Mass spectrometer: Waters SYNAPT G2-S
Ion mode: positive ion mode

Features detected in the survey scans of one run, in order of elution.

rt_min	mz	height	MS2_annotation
3.52	130.050	2.4e3
3.52	337.089	2.0e3
3.58	391.099	6.4e3
3.58	115.055	5.5e3
3.58	267.120	4.8e3
3.58	332.243	3.4e3
3.58	386.149	1.9e3
3.66	461.105	2.6e3
3.66	151.076	2.5e3
3.66	199.022	2.1e3
3.72	130.066	6.3e3
3.72	302.196	4.3e3
3.77	383.131	1.5e4
3.77	207.101	2.5e3
3.77	473.198	2.3e3
3.77	313.161	2.0e3
3.77	165.055	1.7e3
3.85	131.050	1.4e4	C9H7O+
3.85	449.141	1.4e4
3.85	483.146	8.9e3
3.85	103.055	8.6e3
3.85	425.144	6.1e3
3.85	481.131	4.1e3
3.85	233.117	4.1e3
3.85	407.133	3.2e3
3.85	265.105	3.0e3
3.85	443.154	2.0e3
3.85	251.126	1.9e3
3.85	137.060	1.8e3
3.85	223.096	1.8e3
3.91	185.115	8.5e3
3.91	273.075	2.5e3
3.91	397.146	1.8e3
4.13	197.081	1.3e4
4.13	227.059	8.4e3
4.13	333.131	2.2e3
4.24	409.147	1.9e3
4.32	293.147	2.6e5
4.32	271.165	1.4e5
4.32	130.050	2.7e4
4.32	130.066	2.6e4	C9H8N+
4.32	519.219	2.1e4
4.32	254.139	1.8e4
4.32	328.212	1.8e4
4.32	147.077	1.5e4
4.32	285.185	1.2e4
4.32	125.097	1.0e4
4.32	315.129	7.5e3
4.32	253.155	3.8e3
4.32	276.121	3.2e3
4.32	265.122	2.9e3
4.38	369.152	6.2e5
4.38	311.149	5.9e4	C16H23O6+
4.38	429.172	2.1e4
4.38	193.062	1.9e4
4.38	135.117	1.7e4
4.38	265.143	1.5e4
4.38	391.134	1.2e4
4.38	107.086	1.2e4
4.38	400.081	1.1e4
4.38	193.121	9.6e3
4.38	153.128	8.3e3
4.38	247.133	7.8e3
4.38	283.154	6.9e3
4.38	431.122	6.9e3
4.38	275.127	6.0e3
4.38	329.160	4.2e3
4.38	172.976	4.0e3
4.38	231.138	3.1e3
4.38	403.090	3.1e3
4.38	445.148	3.0e3
4.38	229.122	2.8e3
4.38	257.118	2.6e3
4.38	118.066	2.5e3
4.38	123.081	2.3e3
4.38	163.112	2.1e3
4.38	219.138	2.1e3
4.38	105.070	1.8e3
4.46	137.988	4.0e3
4.52	203.110	5.5e3
4.52	223.073	3.6e3
4.52	253.141	1.7e3
4.59	293.137	6.7e3
4.59	285.185	4.0e3
4.59	286.201	3.2e3
4.79	411.162	2.1e3
4.79	121.066	1.9e3
4.92	330.228	1.1e4
4.92	369.152	8.6e3
4.92	151.076	2.2e3
4.98	267.120	2.5e4
4.98	303.086	7.2e3
4.98	180.102	3.3e3
4.98	209.117	3.1e3
4.98	501.099	2.4e3
4.98	289.103	2.1e3
4.98	203.107	1.7e3
5.17	233.079	2.9e3
5.25	286.202	7.9e5
5.25	227.128	2.7e4
5.25	249.110	3.3e3
5.25	297.167	2.8e3
5.25	305.186	2.7e3
5.25	407.165	1.8e3
5.31	195.912	3.2e3
5.31	190.934	1.8e3
5.39	463.157	3.3e4
5.39	151.076	1.5e4
5.39	281.117	7.3e3	C18H17O3+
5.39	247.133	5.6e3	C15H19O3+
5.39	265.143	2.5e3
5.39	485.140	2.0e3
5.39	123.082	1.8e3
5.44	170.061	2.8e4
5.44	497.141	8.4e3
5.44	299.128	5.0e3
5.44	133.065	2.1e3
5.52	163.076	2.0e3
5.58	328.212	8.6e3
5.64	371.167	6.8e3
5.64	113.964	3.4e3
5.72	286.201	5.1e4
5.72	130.050	2.3e3
5.72	125.097	1.8e3
5.77	271.205	4.3e3
5.77	207.102	4.3e3
5.85	303.195	1.2e4	C19H27O3+
5.85	257.190	1.0e4	C18H25O+
5.85	285.185	7.6e3	C19H25O2+
5.85	239.179	4.7e3
5.85	369.152	2.7e3
5.85	473.199	1.8e3
5.91	377.207	1.6e5	Enalapril, C20H28N2O5 [M+H]+
5.91	565.260	3.2e4
5.91	463.157	1.6e4
5.91	423.164	8.8e3
5.91	234.149	8.0e3
5.91	469.203	7.7e3
5.91	301.216	7.3e3
5.91	247.133	5.4e3
5.91	151.076	4.5e3
5.91	303.170	4.3e3
5.91	332.231	4.3e3
5.91	399.188	3.3e3
5.91	440.167	2.8e3
5.91	223.096	2.8e3
5.91	298.201	2.6e3
5.91	389.230	1.9e3
5.91	341.120	1.9e3
5.91	467.187	1.7e3
5.99	329.175	1.6e5
5.99	330.228	7.3e4
5.99	454.207	5.3e4
5.99	165.091	3.6e3
5.99	533.233	3.2e3
5.99	293.137	2.6e3
5.99	203.071	2.3e3
5.99	450.176	2.3e3
6.05	501.230	8.0e3
6.05	314.222	4.0e3
6.05	139.988	2.1e3
6.11	329.211	4.6e4
6.11	145.065	3.4e4
6.11	464.191	3.3e4	C23H30NO9+
6.11	455.187	8.9e3
6.11	115.055	7.5e3
6.11	317.211	6.7e3
6.11	163.076	6.1e3
6.11	247.094	5.3e3
6.11	299.200	5.3e3
6.11	249.112	5.0e3
6.11	117.070	4.3e3
6.11	269.190	3.6e3
6.11	119.086	3.3e3
6.11	189.091	3.0e3
6.11	471.221	2.5e3
6.11	131.086	2.5e3
6.11	207.101	2.4e3
6.11	147.081	2.4e3
6.11	105.071	2.4e3
6.11	161.096	2.2e3
6.19	300.217	2.8e5
6.19	457.204	2.9e4
6.19	253.143	5.8e3
6.19	151.112	3.4e3
6.19	263.126	3.1e3
6.19	527.245	3.0e3
6.19	449.178	2.6e3
6.19	334.199	2.4e3
6.19	478.173	2.3e3
6.19	179.107	2.1e3
6.19	479.185	2.1e3
6.19	187.148	1.8e3
6.25	411.162	1.0e4
6.25	297.167	6.3e3
6.25	237.110	3.3e3
6.25	333.243	3.1e3
6.25	235.132	2.8e3
6.25	315.177	2.4e3
6.25	409.146	2.2e3
6.25	281.172	2.2e3
6.25	281.136	1.8e3
6.33	310.201	1.5e6
6.33	251.128	3.4e4
6.33	365.120	1.2e4
6.33	288.159	1.1e4
6.33	505.240	9.9e3
6.33	273.110	8.8e3
6.33	149.097	8.4e3
6.33	121.102	8.2e3
6.33	447.236	6.8e3
6.33	271.206	6.0e3
6.33	358.259	5.7e3
6.33	535.251	5.1e3
6.33	285.182	4.6e3
6.33	605.256	4.4e3
6.33	253.196	4.3e3
6.33	233.117	3.5e3
6.33	133.102	2.8e3
6.33	199.022	2.6e3
6.33	167.107	2.5e3
6.33	354.228	2.1e3
6.33	232.996	2.1e3
6.33	137.060	2.0e3
6.33	245.154	1.9e3
6.33	159.117	1.8e3
6.39	201.055	1.9e4
6.39	367.136	9.8e3
6.39	289.217	6.9e3
6.39	123.117	3.5e3
6.39	275.126	3.0e3
6.47	287.200	5.2e4	C19H27O2+
6.47	336.217	4.4e4
6.47	413.178	8.9e3
6.47	549.266	5.0e3
6.47	269.190	4.5e3
6.47	453.208	3.0e3
6.47	237.148	2.3e3
6.47	145.102	2.0e3
6.47	353.156	1.8e3
6.47	349.199	1.7e3
6.53	356.243	3.0e4
6.53	330.228	2.0e4
6.53	529.261	1.5e4
6.53	317.211	1.1e4
6.53	533.234	8.1e3
6.53	265.141	7.0e3
6.53	277.216	2.9e3
6.53	437.178	2.8e3
6.53	335.221	2.3e3
6.53	415.193	2.1e3
6.53	430.295	2.0e3
6.53	299.237	1.8e3
6.59	231.140	3.8e3
6.59	153.128	2.3e3
6.59	331.190	1.7e3
6.67	355.263	1.0e4
6.67	607.308	1.0e4
6.67	344.243	7.8e3
6.67	373.274	7.2e3
6.67	439.193	4.1e3
6.67	277.142	2.7e3
6.67	279.158	2.5e3
6.67	295.152	2.4e3
6.67	191.106	1.9e3
6.67	204.087	1.8e3
6.73	314.233	3.3e5
6.73	213.146	2.1e4
6.73	459.220	4.4e3
6.73	299.199	3.3e3
6.73	151.076	2.0e3
6.73	483.219	1.7e3
6.81	358.259	1.8e4
6.81	591.314	8.4e3
6.81	391.136	6.7e3
6.81	219.175	5.8e3
6.81	165.092	5.4e3
6.81	355.173	4.9e3
6.81	319.191	4.3e3
6.81	412.284	4.0e3
6.81	495.221	3.9e3
6.81	301.180	3.1e3
6.81	435.199	2.8e3
6.81	451.193	2.7e3
6.81	215.105	2.0e3
6.81	257.156	1.8e3
6.86	535.287	3.0e4
6.86	257.227	1.9e4
6.86	441.209	1.8e4
6.86	485.235	4.1e3
6.86	283.242	4.0e3
6.86	457.178	3.0e3
6.86	189.164	2.5e3
6.86	265.178	2.4e3
6.86	317.175	2.3e3
6.86	161.133	2.2e3
6.86	243.211	2.0e3
6.94	209.118	5.2e4
6.94	467.152	5.0e4
6.94	261.110	1.8e4
6.94	414.300	1.3e4
6.94	369.152	8.4e3
6.94	533.233	3.0e3
6.94	393.151	2.2e3
6.94	223.133	1.9e3
7.00	255.211	3.0e4
7.00	328.248	2.6e4
7.00	437.214	1.9e4
7.00	251.128	8.0e3
7.00	203.180	3.3e3
7.00	340.248	2.9e3
7.00	215.180	2.7e3
7.00	479.223	2.4e3
7.00	199.148	1.9e3
7.00	459.195	1.7e3
7.06	511.250	3.6e3
7.06	330.264	2.9e3
7.06	395.167	2.1e3
7.06	344.189	1.9e3
7.14	343.264	3.1e3
7.14	250.178	1.8e3
7.20	355.263	9.3e3
7.20	513.266	7.4e3
7.20	373.272	3.5e3
7.20	342.264	2.9e3
7.20	279.232	2.6e3
7.20	343.173	1.9e3
7.28	357.278	2.4e3
7.28	591.311	1.8e3
7.28	386.289	1.7e3
7.33	271.188	7.5e3
7.41	416.315	2.0e4
7.41	244.264	3.5e3
7.47	288.290	2.1e4
7.53	100.957	2.0e3
7.61	251.127	4.4e3
7.66	115.965	1.8e3
7.74	350.254	2.9e3
7.74	329.229	2.8e3
7.80	316.321	1.7e4
7.80	139.988	3.8e3
7.88	268.263	9.4e3
7.88	239.162	2.0e3
7.94	285.204	1.4e4
7.94	337.234	2.4e3
8.07	337.104	3.1e3
8.07	307.188	2.6e3
8.13	359.240	4.1e4
8.13	332.331	1.9e4
8.21	241.178	1.1e4
8.40	289.154	4.7e3
8.46	235.169	2.3e3
8.46	263.198	2.1e3
8.54	360.363	1.8e3
8.59	365.136	7.7e4
8.59	381.111	3.1e3
8.59	335.220	2.1e3
8.67	335.125	2.9e5
8.67	421.233	9.3e3
8.67	149.024	6.1e3
8.67	313.235	5.8e3
8.67	317.208	2.6e3
8.67	399.249	2.0e3
8.73	277.214	3.0e3
8.73	279.193	2.5e3
8.81	301.141	1.3e4
9.00	327.250	9.6e3
9.00	283.225	8.3e3
9.00	228.232	1.9e3
9.06	375.250	9.2e3
9.06	331.224	8.7e3
9.06	313.214	1.8e3
9.14	309.204	1.3e4
9.14	363.250	3.1e3
9.20	297.240	2.7e4
9.28	517.370	9.7e3
9.28	561.397	6.5e3
9.28	473.345	3.8e3
9.28	251.046	2.0e3
9.34	341.266	1.5e4
9.34	385.292	8.0e3
9.34	429.319	2.7e3
9.39	184.889	4.7e3
9.39	427.245	2.9e3
9.47	170.097	6.6e3
9.47	144.102	2.7e3
9.47	171.150	1.7e3
9.53	311.256	9.2e4
9.53	355.282	2.6e4
9.53	256.264	3.8e3
9.53	327.230	1.8e3
9.61	399.308	1.1e4
9.61	443.333	1.0e4
9.61	229.141	5.0e3
9.61	487.360	4.1e3
9.61	337.235	2.7e3
9.61	301.075	1.9e3
9.67	273.167	2.8e3
9.67	261.110	1.7e3
9.75	325.271	1.2e4
